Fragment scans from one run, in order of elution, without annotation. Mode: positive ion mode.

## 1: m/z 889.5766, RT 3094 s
581.4834(15)
603.9274(14)
629.9312(100)
704.8973(18)
705.8673(24)
706.8158(37)
757.8708(35)
758.8700(80)
857.8853(42)
871.9397(37)

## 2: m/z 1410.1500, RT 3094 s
98.9841(2)
104.1069(2)
124.9997(5)
184.0732(100)
185.0768(22)
186.0776(12)
187.0808(1)

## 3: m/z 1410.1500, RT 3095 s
703.8510(38)
704.8684(95)
705.8447(100)
706.8353(51)
707.8181(7)
887.0048(15)
887.9875(55)
888.9406(77)
889.9182(56)
890.9353(11)

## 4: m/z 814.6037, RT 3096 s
184.1921(27)
185.2249(3)
321.2947(3)
627.8690(20)
628.8001(15)
629.8218(100)
630.8116(6)
756.8262(12)
796.3973(4)
797.1133(12)

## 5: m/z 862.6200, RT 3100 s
502.7345(1)
520.6608(35)
538.7506(10)
682.7749(2)
700.8629(2)
730.7542(1)
731.7635(12)
745.8135(1)
844.8677(100)
845.8142(2)

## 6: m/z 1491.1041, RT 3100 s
703.9398(66)
704.8667(58)
731.9100(22)
761.7686(16)
786.9530(65)
787.8575(63)
788.8313(93)
970.0356(70)
971.0807(100)
972.1060(72)

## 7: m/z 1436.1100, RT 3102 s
703.8505(37)
704.8134(59)
705.8164(43)
730.7665(39)
731.7936(80)
732.8098(60)
913.9364(41)
914.9290(91)
915.8909(100)
916.8879(29)

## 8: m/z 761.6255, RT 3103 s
125.0005(8)
150.1775(6)
184.0731(100)
185.0768(13)
279.3199(6)
349.8661(7)
484.8535(7)
677.8918(7)
704.5765(12)
756.6423(6)

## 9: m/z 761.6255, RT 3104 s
184.1003(54)
184.8741(13)
493.6542(8)
575.7539(7)
576.8451(100)
620.1942(13)
620.8553(20)
703.9102(10)
721.4949(34)
743.8712(8)

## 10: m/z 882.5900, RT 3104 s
420.5113(25)
464.4364(23)
508.5627(23)
577.7963(51)
627.7568(26)
689.6561(23)
744.9637(34)
850.8579(49)
864.8926(100)
865.8176(30)

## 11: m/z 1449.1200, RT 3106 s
703.7980(44)
704.8108(45)
705.8022(11)
718.8057(9)
744.7744(58)
745.7994(82)
746.8345(21)
927.8815(65)
928.9009(100)
929.8893(32)

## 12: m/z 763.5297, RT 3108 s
184.1090(2)
577.7382(13)
578.7328(18)
579.7404(100)
581.0674(1)
623.7148(4)
666.7487(1)
706.7219(8)

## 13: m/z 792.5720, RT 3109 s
109.1010(3)
184.0732(100)
185.0773(14)
186.0772(6)
190.2462(3)
233.0680(53)
234.0710(14)
246.0892(4)
343.9716(3)
792.5700(31)

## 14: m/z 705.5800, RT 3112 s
124.9993(2)
184.0730(100)
185.0766(27)
186.0774(11)

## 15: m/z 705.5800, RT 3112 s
184.1656(100)
185.1324(28)
186.1143(11)
686.8300(4)
687.7991(12)

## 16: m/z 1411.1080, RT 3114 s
703.8394(3)
704.8343(8)
706.0413(8)
706.7767(100)
707.7237(11)
708.7603(6)
720.8016(13)
889.8185(11)
890.8658(10)
891.8654(10)

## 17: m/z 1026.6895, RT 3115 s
522.8116(28)
540.6996(100)
541.4740(3)
702.7667(24)
864.7358(48)
865.4424(2)
1009.0886(7)

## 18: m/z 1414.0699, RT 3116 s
706.7966(94)
707.7756(100)
708.7472(22)
720.7906(14)
721.7823(15)
722.8243(4)
889.9296(5)
890.8545(7)
891.9244(2)
1354.3975(4)

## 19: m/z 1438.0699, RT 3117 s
706.7936(88)
707.7927(95)
708.7333(17)
720.7844(11)
721.7955(13)
730.7833(88)
731.7800(100)
732.7669(26)
744.7812(12)
745.7987(17)

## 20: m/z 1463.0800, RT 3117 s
706.7898(87)
707.7820(29)
720.8065(12)
756.8146(100)
757.8199(39)
770.8433(13)
771.8472(6)
889.8821(6)
939.8971(5)
1403.4265(5)

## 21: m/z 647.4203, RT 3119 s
479.2347(10)
535.2968(64)
591.3596(100)
647.4223(71)

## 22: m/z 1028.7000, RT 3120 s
522.7279(13)
523.7305(19)
524.7017(18)
540.7279(52)
541.7147(100)
542.7106(85)
703.8478(15)
704.8407(21)
865.7178(27)
866.8318(51)

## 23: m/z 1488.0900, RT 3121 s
706.7569(80)
720.7933(11)
730.7657(8)
731.8640(9)
756.7954(10)
757.8203(9)
782.0461(6)
782.8463(100)
796.8199(14)
965.9696(5)

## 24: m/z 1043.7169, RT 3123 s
586.8960(5)
636.8616(4)
645.8943(5)
730.8535(100)
744.0190(4)
747.7001(5)
986.2700(4)
999.0549(7)
1026.1226(13)
1027.6022(6)

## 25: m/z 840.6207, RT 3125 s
184.1759(19)
585.8076(12)
654.8813(15)
655.8275(87)
707.8148(42)
708.8903(52)
709.8229(100)
782.8021(26)
808.9404(30)
823.0099(25)

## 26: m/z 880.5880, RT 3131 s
556.9109(94)
603.8890(88)
625.4749(61)
630.8436(47)
666.6686(59)
706.9305(90)
822.9451(100)
848.7214(81)
862.2494(97)
862.9930(77)

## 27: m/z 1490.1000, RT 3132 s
706.7838(75)
707.7736(68)
708.7783(16)
720.7860(10)
721.8093(12)
782.8633(77)
783.8221(100)
784.8205(22)
796.8512(11)
797.8430(16)

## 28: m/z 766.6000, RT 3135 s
346.4021(7)
377.4306(21)
390.4022(7)
581.7787(13)
583.7572(16)
625.6492(36)
707.6827(100)
708.8112(59)
748.7781(22)
749.8453(11)

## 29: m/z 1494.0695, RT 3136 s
125.0000(9)
184.0731(100)
905.5627(6)
946.6762(6)
1164.2526(7)
1185.6278(7)
1262.5259(7)
1268.5308(12)
1272.9877(7)
1297.1613(10)

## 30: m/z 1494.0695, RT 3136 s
706.8779(77)
707.7872(46)
708.8368(28)
721.0424(16)
786.9198(12)
787.9430(51)
788.9010(100)
789.9236(46)
803.0118(19)
1435.4449(40)

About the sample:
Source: Homo sapiens
Mass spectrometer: LTQ Orbitrap Velos
Study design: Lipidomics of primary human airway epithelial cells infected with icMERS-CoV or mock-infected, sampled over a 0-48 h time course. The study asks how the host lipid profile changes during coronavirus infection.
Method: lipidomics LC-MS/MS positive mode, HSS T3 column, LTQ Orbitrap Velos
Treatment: icMERS-CoV infection
Time: 48 h
Material: primary human airway epithelial cells
Dataset: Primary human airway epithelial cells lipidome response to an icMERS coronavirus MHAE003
